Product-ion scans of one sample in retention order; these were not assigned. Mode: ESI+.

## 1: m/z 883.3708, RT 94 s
      m/z     Abund
 120.0808        14
 166.0863        66
 278.1022         5
 295.1288       100
 296.1322         7

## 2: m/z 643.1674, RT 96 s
      m/z     Abund
 120.0808        47
 166.0863       100
 276.0553         9
 277.1183        31
 278.1021        11
 287.0476        11
 295.1288        46
 303.0426        11
 304.0503        16
 305.0573        13
 331.0374        34
 349.0481        95
 350.0512         8
 390.0747        19

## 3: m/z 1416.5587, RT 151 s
      m/z     Abund
 127.0389        17
 129.0546         5
 145.0495        13
 159.0652        14
 163.0601         8
 177.0757       100

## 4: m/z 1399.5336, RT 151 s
      m/z     Abund
 127.0389        15
 129.0545         6
 145.0495        12
 159.0652        12
 163.0601         7
 177.0757       100

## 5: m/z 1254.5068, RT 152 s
      m/z     Abund
 127.0389        17
 129.0546         7
 145.0495        13
 159.0652        13
 163.0601         5
 177.0758       100

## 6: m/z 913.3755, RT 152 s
      m/z     Abund
 127.0390        22
 129.0546         8
 145.0495        13
 159.0652        19
 177.0758       100
 178.0793         3

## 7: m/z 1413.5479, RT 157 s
      m/z     Abund
 127.0390        16
 129.0546         5
 145.0495        11
 159.0652        14
 177.0757       100

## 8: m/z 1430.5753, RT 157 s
      m/z     Abund
 127.0390        15
 129.0546         7
 145.0495        11
 159.0652        14
 163.0600         4
 177.0758       100

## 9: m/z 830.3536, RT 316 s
      m/z     Abund
 315.1341         3
 331.1110        10
 441.1596         4
 488.2326        23
 500.2327       100
 501.2357        12
 544.2223        22
 583.2558         4
 786.3653         7

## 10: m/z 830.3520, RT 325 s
      m/z     Abund
 299.1394         3
 315.1334         3
 331.1110         8
 423.1489         3
 441.1595         4
 488.2326        21
 500.2325       100
 501.2357        11
 544.2222        22
 583.2555         4
 786.3647         8

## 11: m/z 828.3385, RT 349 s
      m/z     Abund
 185.0983         4
 186.1060         5
 313.1185         5
 394.1221         4
 427.1433         7
 439.1434        10
 486.2170        30
 487.2204         4
 498.2169       100
 499.2199        15
 542.2062        11
 725.2745         4
 784.3483        31
 785.3510         8

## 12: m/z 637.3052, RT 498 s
      m/z     Abund
 337.0235        10
 393.0862        13
 469.1177        17
 525.1801        84
 526.1834        11
 581.2429       100
 582.2461        16
 637.3054         6

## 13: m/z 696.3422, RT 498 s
      m/z     Abund
 393.0863         3
 469.1177         5
 525.1801        38
 526.1837         5
 581.2430       100
 582.2463        17
 637.3056        21
 638.3091         4

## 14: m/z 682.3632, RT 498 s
      m/z     Abund
 123.0418         6
 123.0804         5
 496.2692         4
 525.1804        33
 526.1839         6
 527.1868         6
 528.1899        10
 581.2429       100
 582.2463        19
 583.2481        11
 584.2516        21
 585.2539         6
 637.3055        33
 638.3104         8

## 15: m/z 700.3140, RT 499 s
      m/z     Abund
 659.2875       100
 660.2909        17
 700.3141        14

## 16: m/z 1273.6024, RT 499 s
      m/z     Abund
 469.1173         6
 525.1805        36
 581.2430       100
 582.2474        10
 637.3052        28

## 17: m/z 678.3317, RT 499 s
      m/z     Abund
 337.0238         3
 393.0863         5
 469.1178         6
 525.1802        48
 526.1836         7
 581.2432       100
 582.2464        17
 637.3057        12

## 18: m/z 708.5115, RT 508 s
      m/z     Abund
 163.0753         7
 439.2038         6
 495.2658        72
 496.2690        13
 551.3281       100
 552.3320        16
 566.5216         4
 607.3909        45
 608.3944        10
 663.4528         7

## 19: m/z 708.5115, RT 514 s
      m/z     Abund
 439.2032         9
 495.2661        87
 496.2700        12
 551.3284       100
 552.3314        22
 607.3914        55
 608.3944        14
 663.4540         9
 664.4550         4

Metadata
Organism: Streptomyces sp.
MS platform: Q Exactive
Preparation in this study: Strains grown 14 days at 28 C on solid ISP-2 in 96-deep-well plates, extracted with methanol by sonication, dried, redissolved in 50% methanol. Kinetex C18 UHPLC, Q Exactive, positive mode DDA.
Material: culture extract
Time: 14 days
Medium: ISP-2 agar
Method: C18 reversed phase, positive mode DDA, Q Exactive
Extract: methanol
Project: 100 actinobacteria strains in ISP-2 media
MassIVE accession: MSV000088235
